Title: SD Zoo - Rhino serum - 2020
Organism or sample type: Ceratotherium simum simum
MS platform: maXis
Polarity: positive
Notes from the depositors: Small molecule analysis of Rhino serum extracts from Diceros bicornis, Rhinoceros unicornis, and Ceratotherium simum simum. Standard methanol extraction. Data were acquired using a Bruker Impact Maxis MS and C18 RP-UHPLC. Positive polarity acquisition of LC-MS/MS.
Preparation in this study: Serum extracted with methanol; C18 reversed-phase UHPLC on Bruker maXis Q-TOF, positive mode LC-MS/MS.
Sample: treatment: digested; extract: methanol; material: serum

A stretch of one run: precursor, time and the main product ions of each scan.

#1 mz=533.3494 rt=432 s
productMz <- c(533.3490, 531.3880, 531.3342, 237.1067, 138.0658, 348.4155, 179.1039, 531.2634, 147.1021, 169.0848)
rel <- c(1.000, 0.180, 0.073, 0.058, 0.048, 0.045, 0.035, 0.035, 0.032, 0.032)

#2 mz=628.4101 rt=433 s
productMz <- c(628.4090, 89.0588, 626.7316, 237.1149, 197.0835, 191.1313, 313.1681, 327.2696, 625.0348, 369.1507, 133.0827, 385.1797, 211.0910, 323.1471, 378.2372, 123.0430, 295.1507, 323.2553)
rel <- c(1.000, 0.086, 0.046, 0.043, 0.038, 0.037, 0.034, 0.033, 0.030, 0.028, 0.028, 0.028, 0.027, 0.024, 0.024, 0.024, 0.023, 0.023)

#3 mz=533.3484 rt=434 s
productMz <- c(533.3477, 531.3885, 531.2980, 251.0855, 271.1158, 531.3384, 175.0336, 239.1232)
rel <- c(1.000, 0.431, 0.047, 0.043, 0.042, 0.042, 0.039, 0.039)

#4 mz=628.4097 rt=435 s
productMz <- c(628.4077, 123.0415, 147.0995, 439.1952, 237.1094, 197.0780, 351.1758, 625.0388, 626.0590, 267.1116, 309.1378, 181.0802)
rel <- c(1.000, 0.040, 0.037, 0.028, 0.027, 0.027, 0.027, 0.026, 0.025, 0.024, 0.022, 0.021)

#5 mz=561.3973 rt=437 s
productMz <- c(561.3976, 513.2628, 514.2640, 541.2565, 457.2000, 499.2571, 431.1830, 542.2609, 89.0605, 413.1882, 495.2538, 209.0806, 181.0877, 455.1820, 412.1728)
rel <- c(1.000, 0.170, 0.103, 0.100, 0.073, 0.035, 0.033, 0.033, 0.032, 0.031, 0.028, 0.026, 0.024, 0.024, 0.023)

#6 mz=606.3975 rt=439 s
productMz <- c(606.3946, 89.0591, 321.2416, 133.0895, 197.0799, 249.1086, 113.0575, 307.1593, 277.1406, 549.2360)
rel <- c(1.000, 0.037, 0.035, 0.031, 0.031, 0.027, 0.027, 0.027, 0.027, 0.027)

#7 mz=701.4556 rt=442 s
productMz <- c(701.4565, 345.2383, 699.7825, 343.2231, 223.0951, 123.0412, 159.1350, 237.1097, 181.0810, 209.0758, 295.1587, 193.0796, 500.2604, 675.7719, 423.2016, 325.1102)
rel <- c(1.000, 0.102, 0.069, 0.068, 0.054, 0.046, 0.045, 0.043, 0.042, 0.041, 0.040, 0.039, 0.038, 0.038, 0.035, 0.034)

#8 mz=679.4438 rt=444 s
productMz <- c(679.4412, 103.0745, 133.0871, 677.4531, 147.1073, 209.0791, 89.0591, 677.4926, 357.2158, 123.0396, 159.1390)
rel <- c(1.000, 0.037, 0.036, 0.035, 0.031, 0.030, 0.029, 0.027, 0.027, 0.026, 0.024)

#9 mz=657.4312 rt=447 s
productMz <- c(657.4291, 655.7480, 89.0588, 327.1447, 209.1143, 103.0743, 197.0767, 469.2891, 147.0986, 271.1131, 349.1861)
rel <- c(1.000, 0.056, 0.050, 0.046, 0.039, 0.039, 0.032, 0.032, 0.030, 0.029, 0.028)

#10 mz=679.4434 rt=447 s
productMz <- c(679.4401, 677.4561, 237.1085, 323.1511, 191.1288, 677.3740, 357.2419, 89.0609, 203.1619, 343.2227)
rel <- c(1.000, 0.087, 0.085, 0.074, 0.068, 0.053, 0.045, 0.043, 0.042, 0.041)

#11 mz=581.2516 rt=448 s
productMz <- c(581.2523, 579.3864, 578.8190, 137.0582, 578.3152, 165.0910, 181.0852, 197.0799, 221.1173, 223.0906, 267.1266, 123.0415, 343.2174, 237.1110, 277.1432)
rel <- c(1.000, 0.384, 0.042, 0.038, 0.034, 0.032, 0.031, 0.030, 0.027, 0.027, 0.026, 0.026, 0.026, 0.024, 0.024)

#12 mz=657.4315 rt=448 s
productMz <- c(657.4308, 343.2218, 177.1116, 133.0867, 654.4359, 89.0594, 307.1502, 193.0857, 255.1198, 219.1050, 101.0581)
rel <- c(1.000, 0.052, 0.051, 0.050, 0.046, 0.045, 0.044, 0.039, 0.038, 0.037, 0.035)

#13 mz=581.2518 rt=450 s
productMz <- c(581.2509, 579.3658, 281.0988, 537.2700, 237.1125, 279.1187, 345.2409, 265.1092, 295.1520, 209.0804, 277.1402, 137.0942, 254.0461, 263.0880)
rel <- c(1.000, 0.074, 0.023, 0.021, 0.021, 0.019, 0.019, 0.018, 0.018, 0.018, 0.017, 0.016, 0.016, 0.015)

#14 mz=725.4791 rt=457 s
productMz <- c(725.4781, 216.9251, 237.1001, 723.7917, 723.9671, 326.0160, 723.4512)
rel <- c(1.000, 0.049, 0.049, 0.047, 0.046, 0.045, 0.043)

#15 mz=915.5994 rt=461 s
productMz <- c(915.6016, 123.0415)
rel <- c(1.000, 0.057)

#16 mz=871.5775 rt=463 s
productMz <- c(871.5741, 869.5057)
rel <- c(1.000, 0.031)

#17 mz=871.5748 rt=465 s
productMz <- c(871.5721, 295.1596, 343.2226)
rel <- c(1.000, 0.061, 0.049)

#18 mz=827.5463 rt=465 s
productMz <- c(827.5519, 137.0571, 825.5312, 343.2239, 411.2029)
rel <- c(1.000, 0.039, 0.030, 0.029, 0.028)

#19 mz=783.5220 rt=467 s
productMz <- c(783.5211, 781.5089, 782.0126, 197.0804, 237.1097, 158.0899, 667.4037, 223.0922, 410.1845, 123.0395, 367.2156)
rel <- c(1.000, 0.211, 0.147, 0.069, 0.051, 0.049, 0.049, 0.044, 0.044, 0.042, 0.042)

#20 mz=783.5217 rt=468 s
productMz <- c(783.5226, 781.5145, 782.0052, 781.4324, 195.1031)
rel <- c(1.000, 0.052, 0.048, 0.033, 0.031)

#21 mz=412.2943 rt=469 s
productMz <- c(376.3184, 377.3199, 331.2127, 163.0753, 237.1158, 238.1118, 223.0976, 209.0765)
rel <- c(1.000, 0.215, 0.152, 0.099, 0.074, 0.051, 0.050, 0.049)

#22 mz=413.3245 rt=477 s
productMz <- c(413.3265, 123.0420, 411.2038, 376.3159)
rel <- c(1.000, 0.117, 0.066, 0.050)

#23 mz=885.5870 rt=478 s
productMz <- c(885.5887, 884.0785, 441.2141)
rel <- c(1.000, 0.080, 0.031)

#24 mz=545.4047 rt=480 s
productMz <- c(545.4022, 123.0432, 211.0919, 195.1002, 295.1472, 209.0717, 341.1616)
rel <- c(1.000, 0.050, 0.047, 0.042, 0.041, 0.041, 0.040)

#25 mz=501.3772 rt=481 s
productMz <- c(501.3773, 123.0402, 237.1128, 498.2869, 121.0657, 179.0690, 165.0514, 446.3344, 307.1523, 309.1679, 225.1079, 295.1541, 499.2764, 137.0584, 123.0841, 125.0236)
rel <- c(1.000, 0.113, 0.110, 0.099, 0.095, 0.074, 0.052, 0.052, 0.051, 0.051, 0.049, 0.049, 0.049, 0.047, 0.046, 0.046)

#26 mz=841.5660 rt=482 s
productMz <- c(841.5656, 369.1870, 840.0560, 839.5657, 436.0302, 553.2469)
rel <- c(1.000, 0.067, 0.062, 0.045, 0.035, 0.035)

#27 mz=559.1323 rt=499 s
productMz <- c(559.1315, 556.3575, 123.0415, 557.3674, 209.0800, 195.1017, 124.0884, 237.1137, 183.0677, 197.0806, 557.2908, 193.0835, 267.1210, 225.0408, 556.8524, 181.0839, 211.0979, 226.0669)
rel <- c(1.000, 0.178, 0.163, 0.072, 0.071, 0.054, 0.052, 0.052, 0.051, 0.050, 0.047, 0.046, 0.043, 0.043, 0.042, 0.041, 0.040, 0.040)

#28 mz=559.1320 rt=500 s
productMz <- c(559.1326, 123.0419, 181.0828, 209.0783, 197.0820, 557.3666, 556.3594, 179.1063, 255.1207, 183.0645, 227.0462, 295.1517, 358.0714, 285.0116, 271.1253, 357.0691, 193.0849)
rel <- c(1.000, 0.097, 0.046, 0.043, 0.041, 0.041, 0.040, 0.039, 0.036, 0.033, 0.032, 0.032, 0.031, 0.030, 0.029, 0.028, 0.027)

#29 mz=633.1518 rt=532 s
productMz <- c(633.1470, 123.0431, 277.1452, 237.1074, 299.0605, 89.0611, 357.0674, 295.1562, 631.4302, 285.0089, 287.0914, 311.1434, 195.1010, 301.0577, 326.1641, 329.1601)
rel <- c(1.000, 0.094, 0.073, 0.071, 0.057, 0.056, 0.054, 0.049, 0.049, 0.049, 0.045, 0.044, 0.043, 0.042, 0.042, 0.041)

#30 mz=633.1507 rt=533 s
productMz <- c(633.1489, 181.0842, 195.1028, 123.0413, 197.0800, 295.1523, 89.0593, 329.1596, 223.0626, 111.0826, 184.8914, 255.1181, 301.0612, 242.8507, 631.4391, 137.0568, 251.0864, 251.1248, 356.0783, 179.0705, 237.1116, 177.0905)
rel <- c(1.000, 0.052, 0.046, 0.045, 0.040, 0.039, 0.038, 0.037, 0.032, 0.031, 0.030, 0.029, 0.028, 0.026, 0.023, 0.023, 0.022, 0.022, 0.022, 0.021, 0.020, 0.020)
